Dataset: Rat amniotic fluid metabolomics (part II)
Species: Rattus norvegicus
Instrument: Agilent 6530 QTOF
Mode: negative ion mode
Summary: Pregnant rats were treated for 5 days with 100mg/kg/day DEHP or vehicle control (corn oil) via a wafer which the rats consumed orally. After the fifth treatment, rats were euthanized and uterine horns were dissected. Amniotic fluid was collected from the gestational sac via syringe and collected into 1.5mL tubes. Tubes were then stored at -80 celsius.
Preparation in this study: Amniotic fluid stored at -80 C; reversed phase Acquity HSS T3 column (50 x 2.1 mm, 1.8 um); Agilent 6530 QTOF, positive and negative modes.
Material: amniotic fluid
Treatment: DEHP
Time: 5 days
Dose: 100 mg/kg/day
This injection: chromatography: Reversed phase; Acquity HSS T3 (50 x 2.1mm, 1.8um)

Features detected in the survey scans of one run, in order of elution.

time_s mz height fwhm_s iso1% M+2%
1344 546.281 3.1e3 3 - -
1344 502.149 2.8e3 14 38 84
1344 494.108 2.1e3 9 - -
1344 566.141 1.1e3 6 - -
1345 508.123 1.7e3 10 - -
1345 792.576 9.8e2 2 - -
1345 328.897 9.4e2 10 - -
1345 407.201 9.3e2 6 - -
1346 251.202 1.8e3 3 - -
1346 558.327 1.9e3 3 - -
1346 555.108 1.4e3 6 - -
1346 414.138 1.3e3 4 - -
1346 469.172 1.2e3 9 - -
1346 623.095 1.1e3 5 - -
1347 425.148 4.8e3 4 26 -
1347 285.161 4.7e3 3 16 35
1347 477.392 4.7e3 3 - -
1347 539.359 4.6e3 3 - -
1347 557.333 3.9e3 3 - -
1347 538.333 3.6e3 2 - -
1347 363.175 3.6e3 3 29 -
1347 607.350 2.9e3 3 - -
1347 493.135 2.9e3 4 - -
1347 400.159 2.7e3 4 - -
1347 348.102 2.6e3 4 - -
1347 582.358 2.6e3 3 - -
1347 355.076 2.5e3 3 - -
1347 307.204 2.1e3 4 - -
1347 357.071 2.1e3 3 - -
1347 547.307 1.8e3 3 - -
1347 431.175 1.8e3 3 - -
1347 559.331 1.7e3 4 - -
1347 561.125 1.6e3 5 - -
1347 545.376 1.6e3 3 - -
1347 487.121 1.6e3 4 - -
1347 353.147 1.6e3 3 - -
1347 524.335 1.5e3 4 - -
1347 455.408 1.5e3 3 - -
1347 415.123 1.5e3 4 - -
1347 675.337 1.4e3 4 - -
1347 443.118 1.4e3 4 - -
1347 743.324 1.3e3 3 - -
1347 372.128 1.3e3 3 - -
1347 353.073 1.2e3 3 - -
1347 381.138 1.2e3 3 - -
1347 373.133 1.2e3 5 - -
1347 342.151 1.2e3 4 - -
1347 625.322 1.0e3 2 - -
1347 789.549 1.0e3 2 - -
1347 597.324 9.6e2 2 - -
1347 443.250 9.3e2 4 - -
1347 347.123 2.7e3 3 - -
1347 574.493 2.6e3 4 58 -
1347 337.206 2.0e3 3 - -
1347 279.164 1.5e3 25 - -
1347 606.333 1.3e3 3 - -
1347 684.350 1.1e3 4 - -
1347 349.240 9.3e2 9 - -
1348 423.275 2.6e3 3 - -
1348 399.271 1.4e3 2 - -
1348 241.215 9.6e2 5 - -
1348 138.893 1.2e3 11 - -
1348 104.953 1.0e3 22 - -
1349 554.347 3.6e3 3 32 -
1349 431.182 1.6e3 3 - -
1349 149.918 1.0e3 12 - -
1349 306.917 9.8e2 9 - -
1350 445.207 1.8e3 5 - -
1350 207.836 1.4e3 11 - -
1350 655.419 1.0e3 2 - -
1350 345.205 1.1e3 4 - -
1350 316.950 9.7e2 6 - -
1350 199.132 9.6e2 3 - -
1351 438.294 2.0e3 5 - -
1351 516.322 1.7e3 3 - -
1351 445.213 1.6e3 12 - -
1351 395.247 1.6e3 4 - -
1351 592.362 2.6e3 3 37 -
1351 488.159 1.4e3 7 - -
1351 363.238 1.2e3 9 - -
1352 347.259 4.0e3 2 21 -
1352 504.312 1.0e3 3 - -
1352 446.904 1.0e3 10 - -
1352 464.187 9.7e2 8 - -
1352 171.103 3.2e3 3 - -
1352 260.910 1.1e3 15 - -
1352 441.123 9.2e2 7 - -
1353 502.158 2.8e3 12 39 -
1353 497.252 2.0e3 5 - -
1353 431.188 1.4e3 5 - -
1353 530.292 9.1e2 3 - -
1353 297.242 4.6e3 4 21 -
1353 379.156 3.6e3 14 24 -
1353 182.898 1.1e3 24 - -
1354 558.332 3.0e3 3 34 -
1354 636.349 1.5e3 3 41 -
1354 441.132 1.0e3 5 - -
1354 182.902 9.1e2 5 - -
1354 321.204 3.4e3 5 19 -
1354 383.172 2.5e3 4 31 -
1354 451.163 1.7e3 4 - -
1354 599.505 1.7e3 4 - -
1354 382.145 1.7e3 4 - -
1354 585.491 1.6e3 4 50 -
1354 372.119 1.6e3 3 - -
1354 353.143 1.5e3 5 - -
1354 600.510 1.1e3 4 - -
1354 353.201 1.1e3 5 - -
1354 503.152 1.0e3 5 - -
1354 373.140 9.8e2 3 - -
1355 726.455 3.7e3 4 40 -
1355 537.366 9.5e2 3 - -
1355 369.128 9.3e2 7 - -
1355 694.428 1.5e3 5 53 -
1355 275.168 1.4e3 18 - -
1355 519.150 1.1e3 12 - -
1355 716.421 9.2e2 4 - -
1356 138.895 1.2e3 9 - -
1356 162.931 1.1e3 8 - -
1356 309.203 3.1e3 5 27 -
1356 365.245 3.0e3 2 - -
1356 287.222 2.2e3 6 - -
1356 573.491 2.2e3 6 - -
1356 642.377 2.2e3 4 - -
1356 375.273 2.1e3 3 - -
1356 341.144 1.7e3 6 - -
1356 439.161 1.6e3 3 - -
1356 507.146 1.2e3 6 - -
1356 542.337 1.1e3 3 - -
1356 184.908 9.3e2 13 - -
1357 371.170 2.3e3 4 - -
1357 291.232 1.0e3 2 - -
1357 455.251 1.5e3 5 - -
1357 162.934 1.0e3 16 - -
1357 316.946 9.5e2 17 - -
1357 509.121 9.2e2 10 - -
1358 518.152 1.8e3 11 - -
1358 441.127 1.1e3 3 - -
1358 352.916 9.3e2 8 - -
1358 146.926 3.1e3 47 - -
1358 371.237 2.2e3 9 - -
1358 506.133 1.8e3 12 - -
1358 394.291 1.0e3 16 - -
1358 301.217 9.5e2 5 - -
1359 248.962 2.5e3 120 - -
1359 498.188 2.0e3 6 - -
1359 492.120 1.7e3 5 - -
1359 488.162 1.6e3 4 - -
1359 341.268 1.5e3 6 - -
1359 315.235 1.4e3 2 - -
1359 812.457 1.3e3 10 - -
1359 834.295 1.1e3 2 - -
1359 381.121 9.7e2 5 - -
1359 587.508 3.8e3 3 31 -
1359 698.322 3.8e3 3 - -
1359 626.322 3.0e3 3 37 37
1359 654.310 2.9e3 3 42 -
1359 548.299 2.8e3 4 41 -
1359 704.338 2.6e3 3 40 -
1359 640.292 2.3e3 3 43 -
1359 370.144 2.3e3 6 - -
1359 508.339 1.5e3 2 - -
1359 414.172 1.4e3 6 - -
1359 574.490 1.1e3 7 - -
1359 538.269 1.1e3 3 - -
1359 616.287 1.0e3 3 - -
1359 431.195 9.7e2 3 - -
1360 834.531 1.7e3 4 63 -
1360 530.319 9.5e2 6 - -
1360 467.138 4.9e3 2 33 -
1360 447.155 3.2e3 4 - -
1360 299.255 2.6e3 5 - -
1360 531.195 2.5e3 3 33 -
1360 918.588 1.6e3 2 - -
1360 473.164 1.6e3 4 - -
1360 797.400 1.5e3 3 - -
1360 661.154 1.5e3 3 - -
1360 478.168 1.5e3 3 - -
1360 796.407 1.4e3 3 - -
1360 439.338 1.2e3 5 - -
1360 751.371 1.0e3 3 - -
1361 739.415 4.8e3 2 48 -
1361 738.398 4.7e3 2 - -
1361 455.108 3.8e3 2 - -
1361 747.376 3.4e3 2 55 93
1361 745.441 3.0e3 2 50 -
1361 593.165 2.6e3 4 - -
1361 490.158 2.2e3 9 - -
1361 807.414 2.1e3 3 - -
1361 784.418 2.1e3 3 - -
1361 472.161 2.0e3 4 - -
1361 284.249 1.9e3 3 - -
1361 466.150 1.9e3 2 - -
1361 656.474 1.9e3 2 - -
1361 515.155 1.5e3 4 - -
1361 754.399 1.5e3 2 - -
1361 587.145 1.4e3 4 - -
1361 661.389 1.4e3 3 - -
1361 543.150 1.3e3 5 - -
1361 875.400 1.3e3 2 - -
